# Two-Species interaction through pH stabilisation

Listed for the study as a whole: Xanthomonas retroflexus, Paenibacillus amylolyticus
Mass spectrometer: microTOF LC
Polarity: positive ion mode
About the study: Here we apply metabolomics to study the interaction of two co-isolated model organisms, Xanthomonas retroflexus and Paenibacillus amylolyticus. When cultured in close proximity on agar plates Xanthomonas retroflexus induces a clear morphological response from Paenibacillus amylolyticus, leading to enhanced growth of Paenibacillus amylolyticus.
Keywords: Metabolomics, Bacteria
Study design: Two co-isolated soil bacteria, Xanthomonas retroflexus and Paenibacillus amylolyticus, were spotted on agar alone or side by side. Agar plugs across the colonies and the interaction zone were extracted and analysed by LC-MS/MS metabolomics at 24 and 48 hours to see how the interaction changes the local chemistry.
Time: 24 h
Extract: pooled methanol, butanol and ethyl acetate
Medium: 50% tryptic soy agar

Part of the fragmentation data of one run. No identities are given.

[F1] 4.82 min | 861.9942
169.141	40
183.157	17
197.135	15
211.151	27
231.177	37
338.139	42
409.210	45
437.205	73
438.206	19
441.307	24
500.288	13
550.286	20
649.817	14
861.988	100

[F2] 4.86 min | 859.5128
169.141	56
183.157	20
197.134	18
211.151	28
231.177	46
324.230	15
338.138	59
409.211	58
437.205	100
438.209	18
441.308	31
500.288	18
550.288	22
649.813	15

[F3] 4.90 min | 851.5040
169.140	42
183.156	19
197.135	18
211.152	32
231.176	48
324.232	16
338.139	52
409.211	59
410.215	18
437.203	100
438.207	21
441.309	30
442.311	10
550.290	21

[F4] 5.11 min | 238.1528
109.072	8
119.095	8
121.097	5
136.117	32
137.106	7
148.084	22
149.086	7
178.129	100
179.133	10
238.151	8

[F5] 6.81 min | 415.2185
105.078	10
107.094	3
113.069	6
119.096	7
133.074	100
134.077	11

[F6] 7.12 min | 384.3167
105.079	6
124.120	3
133.074	100
134.078	5
152.116	5
170.124	11
198.121	4
223.079	5
338.310	51
339.312	9
384.314	5

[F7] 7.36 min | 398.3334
98.068	5
128.078	3
138.135	13
156.072	3
166.128	5
184.139	22
185.143	4
212.135	4
230.145	4
352.323	100
353.328	22

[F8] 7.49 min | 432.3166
120.088	4
172.119	18
200.112	10
218.123	50
219.126	8
246.117	8
386.307	100
387.308	22
432.311	8

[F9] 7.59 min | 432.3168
172.119	19
200.114	20
218.123	51
219.127	7
246.119	12
264.125	5
284.264	4
386.307	100
387.312	27
432.314	11

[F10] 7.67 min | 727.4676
641.350	2
727.460	100

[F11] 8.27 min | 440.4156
102.099	6
283.268	79
284.270	15
300.293	23
340.324	100
341.327	26
440.410	24

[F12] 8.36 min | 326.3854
119.096	4
186.229	21
326.384	100

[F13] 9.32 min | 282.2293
106.073	2
134.104	60
135.108	6
210.134	12
211.142	14
212.143	3
224.147	2
282.226	100

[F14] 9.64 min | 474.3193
250.067	36
251.067	4
306.129	58
307.132	9
362.191	100
363.193	19
418.253	9
419.253	3

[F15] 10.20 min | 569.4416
157.109	20
219.181	20
220.183	4
236.127	3
250.138	3
251.146	15
252.157	4
307.208	28
308.215	5
363.270	100
364.274	21
513.372	9
514.375	6
567.368	9

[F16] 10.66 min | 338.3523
93.078	47
95.095	52
97.106	72
100.085	64
107.094	91
111.091	65
114.102	53
121.110	67
135.128	51
139.119	60
149.140	57
296.333	100
303.310	100
321.322	71

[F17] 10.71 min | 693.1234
149.054	2
223.074	2
234.154	4
282.056	1
299.069	2
355.074	1
400.986	2
401.985	2
402.985	4
417.031	2
419.999	2
420.997	2
491.049	2
693.118	100

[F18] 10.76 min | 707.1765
223.070	17
225.057	12
281.057	10
285.015	13
287.014	10
299.068	19
300.068	10
301.062	12
355.073	24
356.071	20
357.071	36
358.074	11
359.035	15
707.166	100

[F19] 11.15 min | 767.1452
223.071	6
225.053	5
299.066	7
355.070	7
357.068	6
400.987	7
401.984	6
402.984	11
418.997	8
419.996	7
420.994	11
477.002	6
491.054	6
767.136	100

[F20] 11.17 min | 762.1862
149.053	28
223.069	57
225.049	40
281.055	41
299.065	71
355.072	79
359.031	28
400.986	91
401.986	31
415.037	55
418.997	100
419.996	29
475.002	49
489.055	54
